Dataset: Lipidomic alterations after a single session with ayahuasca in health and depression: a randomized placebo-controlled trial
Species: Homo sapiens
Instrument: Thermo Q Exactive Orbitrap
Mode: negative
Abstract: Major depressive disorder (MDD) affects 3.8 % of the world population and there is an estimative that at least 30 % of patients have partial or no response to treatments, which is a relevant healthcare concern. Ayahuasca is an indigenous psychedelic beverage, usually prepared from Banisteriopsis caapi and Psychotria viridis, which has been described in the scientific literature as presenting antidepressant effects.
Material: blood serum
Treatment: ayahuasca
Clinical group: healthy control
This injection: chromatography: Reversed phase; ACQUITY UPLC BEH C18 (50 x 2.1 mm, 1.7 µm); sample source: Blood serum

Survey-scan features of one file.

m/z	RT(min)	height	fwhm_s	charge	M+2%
247.119	12.41	2.5e5	54	-	-
172.106	12.41	1.8e5	7	-	-
371.280	12.42	2.2e5	12	-	-
413.255	12.42	2.0e5	5	-	-
397.200	12.42	2.0e5	4	-	-
501.271	12.42	1.8e5	20	-	-
424.180	12.42	1.7e5	4	-	-
450.198	12.43	2.9e5	61	-	-
401.254	12.43	2.7e5	14	-	-
141.023	12.43	2.4e5	11	-	-
309.153	12.43	2.0e5	7	-	-
129.031	12.43	1.7e5	4	-	-
399.203	12.44	3.3e5	72	-	-
401.182	12.44	2.8e5	116	-	-
355.285	12.44	2.8e5	61	-	-
165.067	12.44	2.6e5	51	-	-
343.140	12.44	2.5e5	6	-	-
320.110	12.44	2.5e5	61	-	-
284.991	12.44	2.4e5	19	-	-
431.192	12.44	2.2e5	6	-	-
423.179	12.45	3.5e5	79	-	-
397.162	12.45	2.9e5	60	-	-
131.071	12.45	2.9e5	45	-	-
255.088	12.45	2.4e5	55	-	-
337.205	12.45	2.4e5	8	-	-
487.255	12.45	2.1e5	19	-	-
352.213	12.45	1.8e5	10	-	-
259.082	12.45	1.8e5	9	-	-
468.308	12.45	1.7e5	8	-	-
395.166	12.45	1.7e5	9	-	-
687.572	12.47	2.3e5	6	-	-
313.275	12.47	1.8e5	8	-	-
353.199	12.47	1.8e5	8	-	-
353.270	12.47	1.6e5	14	-	-
201.150	12.47	1.5e5	6	-	-
267.124	12.48	2.3e5	26	-	-
418.216	12.48	2.3e5	6	-	-
100.934	12.48	2.2e5	22	-	-
101.061	12.48	1.8e5	13	-	-
415.270	12.48	1.8e5	5	-	-
266.151	12.49	3.5e5	101	-	-
155.108	12.49	3.4e5	89	-	-
269.103	12.49	2.4e5	17	-	-
279.164	12.49	2.3e5	11	-	-
509.353	12.49	2.0e5	14	-	-
317.037	12.49	2.0e5	6	-	-
475.291	12.49	2.0e5	11	-	-
381.132	12.49	1.9e5	20	-	-
279.101	12.50	2.7e5	57	-	-
141.053	12.50	1.7e5	12	-	-
133.992	12.51	3.6e5	103	-	-
469.158	12.51	2.2e5	23	-	-
323.090	12.51	1.8e5	7	-	-
297.111	12.51	1.6e5	6	-	-
184.098	12.53	3.5e5	99	-	-
309.111	12.53	3.2e5	94	-	-
197.082	12.53	2.5e5	61	-	-
329.197	12.53	2.4e5	40	-	-
214.190	12.53	1.7e5	4	-	-
225.150	12.53	1.7e5	4	-	-
287.223	12.53	1.7e5	6	-	-
267.233	12.53	1.5e5	12	-	-
311.223	12.54	2.9e5	84	-	-
509.252	12.54	2.1e5	16	-	-
228.041	12.54	1.7e5	6	-	-
141.092	12.54	1.6e5	14	-	-
355.213	12.54	1.5e5	9	-	-
311.150	12.55	2.1e5	32	-	-
431.265	12.55	1.8e5	5	-	-
341.306	12.55	1.8e5	16	-	-
467.374	12.55	1.8e5	5	-	-
425.276	12.55	1.7e5	9	-	-
315.254	12.56	2.2e5	33	-	-
206.155	12.56	2.0e5	9	-	-
397.200	12.56	1.8e5	22	-	-
496.240	12.56	1.7e5	7	-	-
168.030	12.57	2.5e5	21	-	-
208.016	12.57	2.2e5	77	-	-
291.145	12.57	2.0e5	17	-	-
425.195	12.57	2.0e5	6	-	-
371.244	12.57	1.9e5	7	-	-
489.191	12.57	1.9e5	12	-	-
126.092	12.57	1.9e5	5	-	-
467.312	12.59	2.8e5	7	-	-
561.326	12.59	2.7e5	30	-	-
166.087	12.59	2.3e5	42	-	-
287.045	12.59	2.1e5	10	-	-
282.252	12.59	2.1e5	5	-	-
314.169	12.59	2.0e5	12	-	-
401.255	12.59	2.0e5	9	-	-
125.061	12.59	2.0e5	23	-	-
465.987	12.59	1.9e5	8	-	-
167.932	12.59	1.5e5	8	-	-
397.244	12.59	1.5e5	10	-	-
359.244	12.59	1.3e5	3	-	-
153.023	12.60	2.0e5	5	-	-
195.103	12.60	1.9e5	5	-	-
182.950	12.60	1.9e5	11	-	-
343.249	12.60	1.5e5	6	-	-
413.195	12.60	1.3e5	8	-	-
321.111	12.61	2.7e5	77	-	-
110.976	12.62	2.7e5	65	-	-
281.175	12.62	2.1e5	7	-	-
358.962	12.62	1.9e5	10	-	-
471.259	12.62	1.6e5	5	-	-
317.037	12.62	1.3e5	7	-	-
357.228	12.63	2.2e5	20	-	-
418.215	12.63	2.0e5	4	-	-
427.306	12.63	1.4e5	4	-	-
321.155	12.65	3.0e5	10	-	-
214.109	12.65	2.2e5	27	-	-
670.573	12.65	2.1e5	18	-	-
280.979	12.65	1.9e5	4	-	-
367.116	12.65	1.9e5	7	-	-
150.002	12.65	1.7e5	8	-	-
431.192	12.65	1.6e5	7	-	-
300.145	12.65	1.5e5	6	-	-
355.176	12.66	2.3e5	7	-	-
186.031	12.66	2.0e5	9	-	-
381.205	12.66	1.9e5	7	-	-
325.165	12.66	1.9e5	5	-	-
362.982	12.66	1.8e5	7	-	-
445.208	12.66	1.7e5	16	-	-
302.999	12.66	1.5e5	6	-	-
311.127	12.67	3.3e5	69	-	-
149.061	12.67	1.6e5	16	-	-
425.327	12.68	2.6e5	24	-	-
406.271	12.68	1.8e5	7	-	-
421.244	12.68	1.6e5	7	-	-
341.206	12.70	1.9e5	31	-	-
337.205	12.70	1.8e5	5	-	-
261.171	12.70	1.4e5	5	-	-
111.045	12.70	1.4e5	9	-	-
360.017	12.71	2.7e5	46	-	-
489.191	12.71	1.5e5	6	-	-
411.179	12.72	3.0e5	61	-	-
467.205	12.72	2.9e5	62	-	-
339.158	12.72	2.3e5	52	-	-
347.208	12.72	2.1e5	7	-	-
340.294	12.72	2.0e5	15	-	-
425.276	12.72	1.8e5	8	-	-
329.197	12.72	1.8e5	6	-	-
409.405	12.72	1.7e5	6	-	-
293.116	12.72	1.5e5	9	-	-
420.187	12.73	1.7e5	23	-	-
101.061	12.73	1.6e5	12	-	-
487.254	12.73	1.6e5	10	-	-
425.195	12.73	1.4e5	6	-	-
419.265	12.74	2.0e5	12	-	-
341.223	12.74	1.8e5	7	-	-
369.168	12.74	1.6e5	13	-	-
207.066	12.74	1.5e5	5	-	-
497.167	12.76	4.6e5	59	-	-
461.276	12.76	1.9e5	12	-	-
168.030	12.76	1.9e5	33	-	-
385.223	12.76	1.6e5	9	-	-
125.995	12.77	3.2e5	106	-	-
211.098	12.77	2.2e5	41	-	-
425.364	12.77	1.6e5	9	-	-
323.221	12.78	2.4e5	13	-	-
253.144	12.78	1.9e5	5	-	-
341.160	12.78	1.9e5	10	-	-
283.228	12.78	1.9e5	9	-	-
186.031	12.78	1.8e5	6	-	-
264.161	12.78	1.6e5	8	-	-
396.146	12.79	2.8e5	46	-	-
343.037	12.79	2.4e5	23	-	-
452.214	12.79	2.0e5	28	-	-
165.067	12.79	1.6e5	5	-	-
517.302	12.79	1.6e5	5	-	-
361.989	12.79	1.5e5	11	-	-
332.920	12.79	1.5e5	8	-	-
473.281	12.80	4.0e5	38	-	-
335.127	12.80	3.1e5	74	-	-
407.148	12.80	2.1e5	10	-	-
399.239	12.80	2.1e5	18	-	-
317.124	12.80	2.0e5	25	-	-
253.085	12.80	2.0e5	33	-	-
399.202	12.80	1.9e5	4	-	-
167.071	12.80	1.7e5	9	-	-
434.203	12.80	1.6e5	4	-	-
144.111	12.80	1.5e5	12	-	-
351.122	12.82	3.4e5	99	-	-
286.003	12.82	2.5e5	32	-	-
392.156	12.82	2.4e5	36	-	-
481.221	12.82	1.6e5	7	-	-
323.090	12.82	1.6e5	12	-	-
343.249	12.82	1.5e5	9	-	-
549.525	12.82	1.5e5	7	-	-
203.129	12.82	1.5e5	10	-	-
510.255	12.82	1.4e5	7	-	-
409.164	12.83	4.1e5	25	-	-
307.096	12.83	3.5e5	116	-	-
478.229	12.83	2.2e5	34	-	-
381.205	12.83	2.1e5	22	-	-
451.211	12.84	3.6e5	34	-	-
410.163	12.84	3.1e5	105	-	-
343.212	12.84	1.7e5	16	-	-
297.135	12.84	1.7e5	9	-	-
328.168	12.84	1.5e5	7	-	-
341.137	12.85	3.2e5	43	-	-
131.071	12.85	1.9e5	15	-	-
337.106	12.85	1.9e5	12	-	-
465.191	12.85	1.6e5	6	-	-
283.118	12.87	2.5e5	7	-	-
125.097	12.87	2.1e5	15	-	-
438.198	12.87	1.9e5	21	-	-
482.224	12.87	1.7e5	4	-	-
323.169	12.87	1.7e5	4	-	-
201.150	12.87	1.5e5	4	-	-
377.173	12.87	1.4e5	4	-	-
260.946	12.88	3.7e5	17	-	-
519.149	12.88	2.7e5	43	-	-
179.956	12.88	2.2e5	20	-	-
401.254	12.88	1.7e5	5	-	-
465.226	12.88	1.7e5	6	-	-
214.109	12.88	1.6e5	6	-	-
233.103	12.88	1.6e5	16	-	-
178.978	12.89	4.7e5	47	-	-
126.905	12.89	2.2e5	16	-	-
536.271	12.89	2.0e5	29	-	-
271.155	12.89	1.9e5	6	-	-
449.195	12.89	1.7e5	7	-	-
399.202	12.89	1.5e5	5	-	-
337.142	12.90	3.0e5	73	-	-
293.080	12.90	2.6e5	63	-	-
381.132	12.90	2.5e5	27	-	-
357.132	12.90	2.3e5	18	-	-
243.196	12.90	2.2e5	10	-	-
453.226	12.90	1.8e5	8	-	-
421.164	12.90	1.8e5	20	-	-
339.122	12.90	1.7e5	14	-	-
378.141	12.90	1.5e5	7	-	-
508.240	12.90	1.5e5	4	-	-
330.164	12.90	1.4e5	4	-	-
367.134	12.90	1.4e5	4	-	-
349.142	12.91	3.1e5	67	-	-
409.200	12.91	2.1e5	6	-	-
297.111	12.91	1.7e5	10	-	-
356.171	12.91	1.7e5	11	-	-
397.332	12.91	1.6e5	8	-	-
377.218	12.91	1.4e5	5	-	-
340.294	12.91	1.4e5	5	-	-
355.153	12.92	2.2e5	40	-	-
309.205	12.92	1.8e5	13	-	-
391.198	12.92	1.7e5	7	-	-
313.275	12.92	1.7e5	6	-	-
489.271	12.92	1.7e5	9	-	-
385.260	12.92	1.6e5	9	-	-
280.040	12.92	1.5e5	12	-	-
325.142	12.94	2.5e5	40	-	-
425.195	12.94	1.9e5	11	-	-
413.195	12.94	1.5e5	11	-	-
108.997	12.95	3.2e5	56	-	-
206.975	12.95	3.0e5	15	-	-
381.168	12.95	2.6e5	75	-	-
277.129	12.95	1.5e5	6	-	-
347.208	12.95	1.3e5	5	-	-
222.952	12.96	3.9e5	33	-	-
437.195	12.96	2.8e5	55	-	-
397.200	12.96	2.5e5	15	-	-
363.122	12.96	1.8e5	24	-	-
498.170	12.96	1.4e5	6	-	-
509.252	12.97	2.5e5	25	-	-
230.915	12.97	2.3e5	12	-	-
436.182	12.97	2.2e5	41	-	-
351.158	12.97	2.2e5	43	-	-
377.137	12.99	1.9e5	9	-	-
495.442	12.99	1.9e5	20	-	-
453.227	12.99	1.7e5	6	-	-
383.143	13.00	3.4e5	73	-	-
367.153	13.00	3.0e5	73	-	-
395.184	13.00	2.6e5	40	-	-
255.088	13.00	2.3e5	19	-	-
424.180	13.00	2.0e5	13	-	-
127.040	13.00	1.9e5	26	-	-
411.162	13.00	1.7e5	22	-	-
377.173	13.00	1.5e5	5	-	-
295.095	13.01	2.9e5	59	-	-
407.148	13.01	1.8e5	8	-	-
329.152	13.01	1.8e5	6	-	-
774.544	13.01	1.4e5	6	-	-
481.221	13.01	1.4e5	3	-	-
485.306	13.02	4.2e5	29	-	-
173.004	13.02	3.8e5	27	-	-
173.886	13.02	3.5e5	17	-	-
197.930	13.02	3.5e5	27	-	-
144.870	13.02	2.8e5	14	-	-
511.330	13.02	2.3e5	41	-	-
325.106	13.02	1.9e5	20	-	-
153.023	13.02	1.8e5	8	-	-
257.052	13.02	1.4e5	6	-	-
353.137	13.03	4.2e5	64	-	-
155.911	13.03	2.3e5	8	-	-
175.001	13.03	2.2e5	10	-	-
329.197	13.03	2.0e5	15	-	-
363.158	13.03	1.6e5	7	-	-
531.283	13.03	1.6e5	4	-	-
245.176	13.03	1.5e5	4	-	-
323.127	13.05	2.7e5	40	-	-
619.300	13.05	2.0e5	8	-	-
157.908	13.05	1.8e5	7	-	-
445.208	13.05	1.6e5	9	-	-
412.980	13.05	1.5e5	11	-	-
259.082	13.06	2.4e5	35	-	-
452.214	13.06	1.6e5	8	-	-
295.820	13.06	1.5e5	5	-	-
116.929	13.07	3.7e5	20	-	-
484.313	13.07	3.4e5	38	-	-
146.867	13.07	2.9e5	10	-	-
436.183	13.07	1.5e5	3	-	-
360.017	13.07	1.4e5	5	-	-
354.014	13.08	3.5e5	24	-	-
357.228	13.08	1.8e5	8	-	-
561.288	13.08	1.7e5	9	-	-
252.914	13.08	1.7e5	12	-	-
270.252	13.08	1.6e5	4	-	-
227.093	13.09	3.9e5	36	-	-
593.277	13.09	3.1e5	16	-	-
250.917	13.09	2.3e5	13	-	-
299.114	13.09	2.2e5	6	-	-
592.281	13.09	2.1e5	8	-	-
286.969	13.09	1.9e5	12	-	-
144.111	13.09	1.7e5	18	-	-
203.093	13.11	3.0e5	89	-	-
145.087	13.11	2.6e5	54	-	-
159.976	13.11	2.5e5	30	-	-
389.218	13.11	2.3e5	24	-	-
561.326	13.11	2.2e5	6	-	-
311.223	13.11	1.8e5	18	-	-
425.053	13.11	1.7e5	7	-	-
177.906	13.11	1.5e5	4	-	-
492.246	13.11	1.5e5	7	-	-
618.298	13.12	4.1e5	11	-	-
130.992	13.12	3.7e5	11	-	-
429.249	13.12	2.4e5	4	-	-
182.950	13.12	2.1e5	25	-	-
291.145	13.12	1.8e5	4	-	-
149.061	13.12	1.4e5	4	-	-
169.051	13.13	3.1e5	26	-	-
353.173	13.13	3.0e5	48	-	-
159.103	13.13	2.6e5	39	-	-
277.936	13.13	2.6e5	32	-	-
367.262	13.13	2.1e5	14	-	-
684.597	13.13	1.7e5	14	-	-
311.150	13.13	1.7e5	4	-	-
380.033	13.14	4.4e5	24	-	-
323.021	13.14	3.3e5	17	-	-
125.061	13.14	2.3e5	16	-	-
166.087	13.14	2.0e5	11	-	-
255.160	13.14	1.8e5	4	-	-
256.934	13.14	1.7e5	6	-	-
325.106	13.14	1.7e5	5	-	-
167.071	13.14	1.2e5	6	-	-
591.280	13.15	4.2e5	24	-	-
361.223	13.15	2.0e5	11	-	-
687.572	13.15	1.5e5	10	-	-
489.248	13.16	3.7e5	12	-	-
112.077	13.16	2.8e5	68	-	-
419.229	13.16	2.3e5	14	-	-
283.118	13.16	2.2e5	7	-	-
101.061	13.16	1.8e5	9	-	-
531.283	13.16	1.6e5	7	-	-
519.240	13.16	1.5e5	6	-	-
141.011	13.18	3.8e5	11	-	-
241.057	13.18	2.2e5	24	-	-
325.201	13.18	1.7e5	4	-	-
334.917	13.19	2.7e5	11	-	-
389.291	13.19	1.9e5	21	-	-
255.049	13.19	1.9e5	9	-	-
399.239	13.19	1.8e5	8	-	-
126.905	13.19	1.6e5	9	-	-
332.920	13.20	4.3e5	17	-	-
359.939	13.20	3.8e5	21	-	-
125.043	13.20	3.7e5	19	-	-
615.324	13.20	3.3e5	19	-	-
357.156	13.20	2.1e5	11	-	-
447.224	13.20	1.9e5	4	-	-
414.923	13.21	3.8e5	13	-	-
209.067	13.21	3.6e5	19	-	-
340.934	13.21	2.1e5	9	-	-
390.001	13.23	4.4e5	16	-	-
444.985	13.23	4.2e5	11	-	-
441.942	13.23	4.2e5	16	-	-
287.045	13.23	3.9e5	22	-	-
338.937	13.23	3.8e5	14	-	-
389.077	13.23	3.6e5	22	-	-
286.003	13.23	3.0e5	14	-	-
431.030	13.23	2.7e5	10	-	-
250.982	13.23	2.5e5	16	-	-
357.968	13.23	2.3e5	17	-	-
479.323	13.23	2.3e5	11	-	-
319.140	13.23	1.5e5	5	-	-
241.071	13.24	2.8e5	40	-	-
416.920	13.24	2.8e5	12	-	-
187.061	13.24	2.7e5	61	-	-
443.046	13.24	2.5e5	16	-	-
150.056	13.24	2.1e5	8	-	-
297.008	13.24	2.1e5	9	-	-
403.234	13.24	1.7e5	4	-	-
